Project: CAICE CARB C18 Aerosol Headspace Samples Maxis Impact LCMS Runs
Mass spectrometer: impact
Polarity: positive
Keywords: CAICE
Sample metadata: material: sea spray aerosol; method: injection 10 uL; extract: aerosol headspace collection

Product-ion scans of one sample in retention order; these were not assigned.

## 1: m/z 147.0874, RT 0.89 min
<mass>132.068 131.060 133.069 119.060</mass>
<i>100 55 12 12</i>

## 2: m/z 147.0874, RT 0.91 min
<mass>132.068 131.059 147.091 119.059 104.047 120.060 51.963</mass>
<i>100 57 35 17 4 3 3</i>

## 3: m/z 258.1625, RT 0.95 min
<mass>98.975 132.961 142.952 158.998 116.985 177.008 114.946 117.991 140.975 157.980 135.050 195.030 256.157 109.985</mass>
<i>100 46 32 29 20 18 18 14 14 13 13 13 13 13</i>

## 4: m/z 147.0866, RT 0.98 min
<mass>132.066 131.060 115.003 92.048 106.920 135.976 77.101 105.059 122.098 119.058 55.040</mass>
<i>100 18 12 12 12 12 11 11 10 10 8</i>

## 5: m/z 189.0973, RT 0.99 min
<mass>131.059 132.066 145.075 104.050 171.091 133.070 146.081 119.058 156.071 92.060 112.075 128.042 174.078 182.950</mass>
<i>100 63 43 16 15 13 12 9 8 6 6 6 6 6</i>

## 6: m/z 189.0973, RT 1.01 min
<mass>131.060 132.066 145.075 171.089 146.081 104.992 142.955 119.057 133.068 132.961 104.051 173.106 134.075 118.064</mass>
<i>100 60 46 20 15 9 9 8 8 8 7 7 6 6</i>

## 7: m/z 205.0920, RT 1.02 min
<mass>159.092 187.086 132.068 160.099 131.060 188.090 163.023 157.075 119.055 145.077 101.016 138.039 145.011 146.052</mass>
<i>100 67 43 27 20 17 13 12 12 11 9 7 7 7</i>

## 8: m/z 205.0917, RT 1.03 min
<mass>159.092 187.087 131.059 145.007 163.015 132.070 188.089 160.093 147.094 86.961 144.077 101.992 109.099 150.041</mass>
<i>100 52 15 11 11 11 9 8 7 6 6 6 6 6</i>

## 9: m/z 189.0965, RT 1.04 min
<mass>131.059 132.068 145.076 159.088 146.105 189.099 63.892 120.058 118.064 182.037 123.080 173.105 169.114 139.071</mass>
<i>100 40 40 22 20 20 17 16 16 16 16 15 15 14</i>

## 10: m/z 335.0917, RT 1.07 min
<mass>161.049 143.038 205.039 187.028 179.059 261.078 115.006 130.975 143.000 112.987 244.060 147.033 213.031 117.010</mass>
<i>100 85 49 48 20 16 14 13 13 12 12 12 11 10</i>

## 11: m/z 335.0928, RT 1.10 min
<mass>161.048 143.038 187.026 179.059 205.036 115.008 223.048 162.057 176.074 185.015 165.042 221.009 277.017 51.990</mass>
<i>100 77 49 42 37 20 15 14 13 13 12 12 12 11</i>

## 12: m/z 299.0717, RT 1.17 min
<mass>169.018 187.027 205.038 170.027 171.056 143.037 123.008 172.055 109.049 188.040 171.077 119.060 131.039 213.023</mass>
<i>100 85 40 26 24 23 20 18 17 15 15 14 14 14</i>

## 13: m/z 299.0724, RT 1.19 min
<mass>169.018 187.026 123.010 205.036 143.034 141.024 125.030 135.985 169.087 170.014 173.081 129.978 136.931 158.002</mass>
<i>100 98 42 28 22 21 20 16 15 15 15 14 14 14</i>

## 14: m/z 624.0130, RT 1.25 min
<mass>622.029 540.008 477.986 558.014 455.985</mass>
<i>100 13 4 4 3</i>

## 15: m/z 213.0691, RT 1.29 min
<mass>132.956 150.970 114.948 142.954 149.058 151.039 116.925 172.993 108.017 122.033 131.950 148.973 149.961 110.034</mass>
<i>100 57 47 36 36 32 30 29 25 25 24 23 23 22</i>

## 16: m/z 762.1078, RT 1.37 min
<mass>141.112 142.114 112.086 143.127 74.971 98.074 130.934 622.046 498.757 139.992 114.096 476.942 113.094</mass>
<i>100 12 12 9 4 4 4 4 4 3 3 3 3</i>

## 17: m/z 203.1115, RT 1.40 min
<mass>145.075 146.084 145.011 154.967 187.135 119.060 141.055 169.014 131.057 173.068 98.984 123.073 149.093 158.964</mass>
<i>100 28 12 10 10 9 9 9 9 9 8 8 7 7</i>

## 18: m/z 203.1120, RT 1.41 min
<mass>145.076 119.061 163.020 146.085 123.084 159.085 201.027 102.968 103.015 185.128 118.958 93.051 99.982 100.956</mass>
<i>100 18 14 14 9 8 8 8 8 7 6 6 6 6</i>

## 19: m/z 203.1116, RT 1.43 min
<mass>145.076 146.084 145.007 119.061 159.966 181.030 98.978 121.966 123.858 88.012 161.044 146.013 142.037 144.924</mass>
<i>100 62 23 22 18 16 14 14 13 13 12 12 12 11</i>

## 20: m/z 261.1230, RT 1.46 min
<mass>98.973 116.985 158.996 145.013 158.954 130.961 221.044 144.021 87.017 156.919 200.979 99.976 222.937 233.073</mass>
<i>100 30 21 21 15 14 14 14 13 13 13 13 12 12</i>

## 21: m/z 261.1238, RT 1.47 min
<mass>98.975 116.984 158.996 89.079 177.004 182.951 197.054 158.012 226.975 101.000 176.034 163.039 155.964 169.076</mass>
<i>100 30 29 17 16 16 15 15 15 14 14 14 14 14</i>

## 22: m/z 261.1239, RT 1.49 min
<mass>98.975 159.019 161.036 147.811 110.968 129.982 160.953 181.984 100.964 176.998 189.105 139.998 161.082 123.020</mass>
<i>100 22 13 13 12 12 12 12 12 12 11 11 11 11</i>

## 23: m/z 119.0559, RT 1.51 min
<mass>119.059 92.047 46.074 110.052</mass>
<i>100 28 9 8</i>

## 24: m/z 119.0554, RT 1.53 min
<mass>92.048 73.937 102.030 98.974</mass>
<i>100 91 85 74</i>

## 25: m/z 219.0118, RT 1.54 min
<mass>98.974 141.114 175.123 136.959 168.993 139.983 116.993 119.089 158.007 115.967 177.005 157.977 172.107 144.996</mass>
<i>100 24 18 17 17 16 16 15 15 14 13 12 12 12</i>

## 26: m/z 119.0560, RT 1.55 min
<mass>119.058 92.047 85.878 87.999</mass>
<i>100 18 9 9</i>

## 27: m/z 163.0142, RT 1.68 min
<mass>132.068 161.106 133.068 131.059 119.060 58.070 134.054 104.045 102.008 96.029 102.993 120.050 145.006 97.995</mass>
<i>100 59 17 15 15 12 11 11 10 10 9 9 9 9</i>

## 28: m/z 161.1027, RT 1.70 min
<mass>132.069 131.059 133.072 119.059 104.048 146.093 98.113 49.933 99.978 159.096 100.073 104.996 145.077 116.982</mass>
<i>100 36 9 6 6 6 4 4 4 4 4 4 4 3</i>

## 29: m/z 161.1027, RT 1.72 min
<mass>132.068 131.060 133.070 145.072 119.063 126.989 85.100 79.998 104.033 98.974</mass>
<i>100 35 13 6 5 3 3 3 3 3</i>

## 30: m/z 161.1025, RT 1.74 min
<mass>132.068 131.059 133.070 145.092 145.076 102.012 109.973 119.063 97.865 92.046 70.041 100.998 156.153 97.064</mass>
<i>100 30 8 8 7 5 5 5 5 4 4 4 4 4</i>
